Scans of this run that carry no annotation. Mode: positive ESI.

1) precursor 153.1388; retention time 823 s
BEGIN PEAKS
83.072 6
91.897 9
111.075 5
112.050 5
125.091 5
128.069 4
135.072 6
153.137 100
END PEAKS

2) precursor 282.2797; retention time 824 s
BEGIN PEAKS
97.105 8
111.081 9
138.907 10
139.978 9
163.114 8
197.067 9
198.100 6
199.102 7
216.921 32
220.903 5
233.902 9
236.013 8
236.041 9
238.252 7
238.875 13
240.271 31
244.135 13
247.226 6
251.909 9
259.988 7
261.859 11
261.891 12
265.152 12
265.281 7
267.113 8
279.905 11
280.271 9
282.282 100
END PEAKS

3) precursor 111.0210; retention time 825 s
BEGIN PEAKS
84.057 9
88.005 83
88.993 13
89.002 14
97.010 100
98.005 34
100.015 11
100.036 20
100.936 17
103.906 11
106.017 77
107.012 12
109.004 14
109.017 11
111.020 49
END PEAKS

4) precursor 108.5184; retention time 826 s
BEGIN PEAKS
92.052 80
98.949 100
END PEAKS

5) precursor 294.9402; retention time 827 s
BEGIN PEAKS
83.081 12
87.976 13
90.977 88
91.977 12
129.002 12
130.095 11
147.008 10
151.090 10
158.966 31
175.116 12
211.117 20
226.954 100
227.003 6
227.956 21
228.951 7
231.173 13
235.250 11
237.113 10
240.116 8
250.907 5
254.239 11
271.987 11
293.167 12
293.207 10
293.248 7
END PEAKS

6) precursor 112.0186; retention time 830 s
BEGIN PEAKS
78.999 11
86.059 7
88.006 34
95.059 12
96.069 9
97.010 100
98.009 23
100.014 25
106.014 87
107.013 45
109.018 31
110.017 35
END PEAKS

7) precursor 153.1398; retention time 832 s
BEGIN PEAKS
111.070 4
111.094 6
112.059 7
124.086 5
133.973 8
135.066 5
153.139 100
END PEAKS

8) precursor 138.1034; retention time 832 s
BEGIN PEAKS
80.947 8
116.971 6
121.072 4
122.093 5
126.975 8
136.103 6
138.101 100
END PEAKS

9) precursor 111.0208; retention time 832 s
BEGIN PEAKS
80.003 11
88.003 35
94.122 8
97.010 100
98.010 31
98.043 11
99.923 10
100.105 10
101.014 6
106.015 50
107.013 11
109.019 22
111.018 11
END PEAKS

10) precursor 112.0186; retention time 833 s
BEGIN PEAKS
78.998 9
80.000 11
86.058 8
88.005 31
89.001 8
97.011 100
98.009 61
99.007 7
101.016 11
106.013 52
107.013 34
110.015 25
END PEAKS

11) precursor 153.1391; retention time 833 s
BEGIN PEAKS
96.880 9
110.010 9
111.064 11
113.109 9
138.168 8
153.137 100
END PEAKS

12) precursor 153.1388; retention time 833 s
BEGIN PEAKS
111.083 4
122.075 8
124.084 10
135.054 16
153.141 100
END PEAKS

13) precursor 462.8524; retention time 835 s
BEGIN PEAKS
80.947 9
90.975 76
104.072 6
129.987 11
135.006 12
158.964 43
176.973 10
198.184 8
208.122 12
210.106 10
226.952 100
227.956 9
237.025 8
250.908 8
252.973 9
258.952 9
284.814 23
294.931 9
302.008 7
304.036 13
305.052 9
352.802 14
383.015 13
387.010 9
414.952 6
460.211 9
461.233 9
461.323 11
END PEAKS

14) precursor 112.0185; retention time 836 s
BEGIN PEAKS
79.002 11
88.003 64
89.003 42
93.890 11
96.871 9
97.008 100
98.007 59
99.963 12
100.015 14
106.016 57
107.012 24
110.016 39
END PEAKS

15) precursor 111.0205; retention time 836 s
BEGIN PEAKS
87.901 12
87.948 16
88.004 50
97.010 100
98.005 25
100.017 12
105.933 9
106.013 41
107.016 15
109.016 10
111.023 31
END PEAKS

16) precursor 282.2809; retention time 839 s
BEGIN PEAKS
80.949 21
90.975 8
95.087 6
123.047 9
125.134 4
127.131 6
139.155 7
141.973 6
156.179 6
178.100 11
195.183 11
198.220 10
216.924 20
228.891 9
233.900 16
234.069 8
240.270 25
241.276 9
242.279 8
243.881 9
246.839 9
247.242 8
261.895 5
264.264 8
265.249 9
266.248 5
279.907 8
282.282 100
END PEAKS

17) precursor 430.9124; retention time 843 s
BEGIN PEAKS
80.947 7
90.977 19
123.010 4
132.992 4
158.964 35
193.090 5
225.034 4
226.953 100
227.188 6
227.955 5
251.116 6
252.878 6
253.088 5
265.065 4
282.817 5
284.051 5
292.855 4
294.942 4
315.157 4
362.924 6
363.175 10
365.123 4
371.819 4
410.995 6
428.302 6
428.736 5
429.239 8
429.294 8
END PEAKS

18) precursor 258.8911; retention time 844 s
BEGIN PEAKS
80.946 7
90.976 100
150.061 8
175.957 7
187.100 6
192.982 12
198.230 13
200.118 17
215.110 8
217.114 9
239.011 8
257.148 33
END PEAKS

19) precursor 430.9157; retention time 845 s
BEGIN PEAKS
90.977 46
152.056 9
158.966 40
162.116 8
163.108 7
177.016 8
184.890 6
190.902 8
198.962 7
226.952 100
232.991 5
240.235 7
243.004 7
250.881 7
266.064 12
296.864 9
304.987 16
342.776 6
346.970 6
362.930 12
363.036 10
364.940 5
428.241 6
429.026 6
429.168 13
429.248 5
429.283 12
429.344 6
END PEAKS

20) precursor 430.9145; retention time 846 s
BEGIN PEAKS
90.976 38
130.034 7
147.039 8
158.964 28
184.887 14
192.947 10
222.135 9
226.954 100
235.137 11
240.958 6
264.903 11
271.103 8
289.996 9
292.159 9
294.911 9
301.108 7
306.916 16
331.113 11
362.928 17
363.183 6
364.846 6
392.098 6
411.206 7
413.091 7
428.270 7
428.348 9
429.299 12
429.373 14
END PEAKS

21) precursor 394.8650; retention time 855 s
BEGIN PEAKS
90.978 65
92.977 7
158.964 46
162.015 10
162.915 12
182.899 8
190.023 9
226.950 100
228.876 9
231.025 13
239.087 7
259.111 7
259.147 6
324.804 7
326.952 6
335.152 15
335.222 9
346.796 6
347.917 10
348.789 8
364.082 9
370.125 8
373.111 6
379.321 7
380.185 16
393.170 12
393.198 17
393.314 12
END PEAKS

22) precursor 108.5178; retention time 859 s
BEGIN PEAKS
101.013 100
END PEAKS

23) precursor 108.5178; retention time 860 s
BEGIN PEAKS
77.045 100
END PEAKS

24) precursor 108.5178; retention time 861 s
BEGIN PEAKS
98.944 55
108.516 100
END PEAKS

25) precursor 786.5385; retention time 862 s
BEGIN PEAKS
123.092 11
124.088 100
125.085 22
END PEAKS

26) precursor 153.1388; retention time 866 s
BEGIN PEAKS
109.075 3
110.993 3
112.091 7
114.093 6
122.099 4
123.081 5
126.069 5
136.086 9
153.141 100
END PEAKS

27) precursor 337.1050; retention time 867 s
BEGIN PEAKS
80.090 3
80.949 3
123.114 5
135.003 4
167.921 2
194.188 3
224.971 2
226.955 4
261.109 3
270.966 2
281.138 3
281.780 3
294.935 3
296.259 3
296.330 4
297.336 3
334.969 5
335.175 2
335.201 3
335.232 3
335.339 4
337.106 100
END PEAKS

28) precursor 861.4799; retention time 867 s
BEGIN PEAKS
124.089 2
187.068 2
226.950 2
230.995 2
243.001 2
270.987 9
288.997 3
315.011 2
323.193 5
329.027 7
498.652 2
524.819 2
556.861 2
583.239 9
584.252 3
585.262 2
605.231 17
606.239 4
661.805 3
699.129 2
825.377 2
857.218 2
857.684 2
858.601 2
858.976 2
859.086 2
859.579 2
861.478 100
END PEAKS

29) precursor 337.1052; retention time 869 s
BEGIN PEAKS
109.101 6
140.976 5
152.061 4
190.905 2
219.105 5
220.988 4
268.970 3
269.144 4
269.957 2
270.880 2
289.045 2
296.160 3
296.334 4
318.291 5
335.148 4
335.230 6
337.107 100
END PEAKS

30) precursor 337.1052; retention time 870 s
BEGIN PEAKS
90.974 5
128.059 4
135.004 4
145.986 2
200.958 3
213.112 3
218.929 6
223.970 3
227.103 4
230.090 3
267.124 4
270.931 5
280.946 3
290.048 3
291.276 3
296.259 4
319.284 7
335.220 5
335.309 11
337.106 100
END PEAKS

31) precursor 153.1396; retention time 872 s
BEGIN PEAKS
83.080 6
98.081 5
108.084 3
109.078 7
110.088 8
112.086 4
124.086 4
125.074 4
126.060 6
135.067 6
136.086 4
153.137 100
END PEAKS

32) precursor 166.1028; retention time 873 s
BEGIN PEAKS
83.062 19
84.058 7
107.057 18
109.070 5
118.955 5
121.075 7
124.086 100
125.082 54
125.106 8
130.977 15
148.087 22
149.082 15
END PEAKS

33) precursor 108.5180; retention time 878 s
BEGIN PEAKS
96.013 79
97.006 100
106.016 71
END PEAKS

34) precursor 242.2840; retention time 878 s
BEGIN PEAKS
85.101 5
90.977 11
99.100 2
107.965 2
119.968 4
135.992 3
143.891 3
193.953 4
197.105 2
197.989 2
199.008 3
199.078 3
199.222 2
203.007 2
242.287 100
END PEAKS

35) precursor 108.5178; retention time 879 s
BEGIN PEAKS
77.941 7
87.006 17
92.949 6
94.939 6
96.008 8
97.011 18
98.014 100
101.011 6
105.997 5
106.017 23
END PEAKS

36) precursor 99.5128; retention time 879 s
BEGIN PEAKS
74.936 7
88.004 72
89.002 6
97.010 100
97.085 7
98.006 11
END PEAKS

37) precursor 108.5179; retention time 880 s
BEGIN PEAKS
84.003 5
86.014 6
87.005 86
88.009 7
89.010 5
95.009 4
96.010 63
96.991 8
97.010 18
97.905 6
98.015 100
99.077 4
105.013 5
106.012 17
END PEAKS

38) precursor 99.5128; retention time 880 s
BEGIN PEAKS
88.006 27
89.003 7
97.010 100
98.008 15
END PEAKS

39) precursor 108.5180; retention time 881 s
BEGIN PEAKS
87.004 100
88.000 6
95.013 23
96.010 91
97.010 5
98.014 54
99.013 8
105.018 4
105.098 5
END PEAKS

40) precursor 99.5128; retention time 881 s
BEGIN PEAKS
87.005 11
88.004 36
96.010 13
97.010 100
98.006 9
END PEAKS

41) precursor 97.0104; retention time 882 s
BEGIN PEAKS
78.000 28
86.007 26
87.007 100
89.012 21
90.950 20
94.010 20
97.009 17
END PEAKS

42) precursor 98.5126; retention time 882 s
BEGIN PEAKS
82.995 5
86.006 12
86.924 5
86.982 5
87.005 100
88.005 17
90.948 4
95.015 10
95.037 5
96.010 85
97.010 54
END PEAKS

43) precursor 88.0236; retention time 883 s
BEGIN PEAKS
77.999 57
82.998 46
86.009 100
END PEAKS

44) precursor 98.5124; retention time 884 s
BEGIN PEAKS
77.999 4
86.003 6
87.005 96
88.003 18
90.951 6
95.009 5
96.009 100
97.010 29
END PEAKS

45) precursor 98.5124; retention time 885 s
BEGIN PEAKS
77.001 4
86.006 8
87.005 98
88.003 4
90.039 4
90.948 13
95.011 12
96.010 100
97.008 30
END PEAKS

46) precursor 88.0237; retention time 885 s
BEGIN PEAKS
86.007 100
86.505 22
END PEAKS

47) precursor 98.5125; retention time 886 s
BEGIN PEAKS
87.005 100
90.948 4
95.013 7
96.010 79
97.009 9
END PEAKS

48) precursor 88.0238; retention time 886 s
BEGIN PEAKS
77.001 11
86.008 100
END PEAKS

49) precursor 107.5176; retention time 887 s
BEGIN PEAKS
77.000 10
86.007 100
87.007 30
88.933 8
90.944 8
95.012 31
95.034 13
98.018 17
104.017 10
END PEAKS

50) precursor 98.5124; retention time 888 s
BEGIN PEAKS
77.999 7
86.006 7
87.005 100
95.012 5
96.009 100
END PEAKS

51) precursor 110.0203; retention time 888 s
BEGIN PEAKS
77.999 7
87.005 100
95.012 4
96.010 77
97.010 6
98.014 8
99.014 22
105.015 9
108.018 4
110.019 7
END PEAKS

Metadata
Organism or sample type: Citrus sinensis
Instrument: maXis 4G
Study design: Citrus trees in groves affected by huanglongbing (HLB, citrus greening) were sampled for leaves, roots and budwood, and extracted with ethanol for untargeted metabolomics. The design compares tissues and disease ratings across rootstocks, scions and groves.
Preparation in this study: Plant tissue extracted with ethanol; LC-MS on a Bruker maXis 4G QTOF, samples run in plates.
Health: Survivor
Hlb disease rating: 2
Material: Leaf
Genotype: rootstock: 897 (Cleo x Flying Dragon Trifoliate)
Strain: Ruby Red
Data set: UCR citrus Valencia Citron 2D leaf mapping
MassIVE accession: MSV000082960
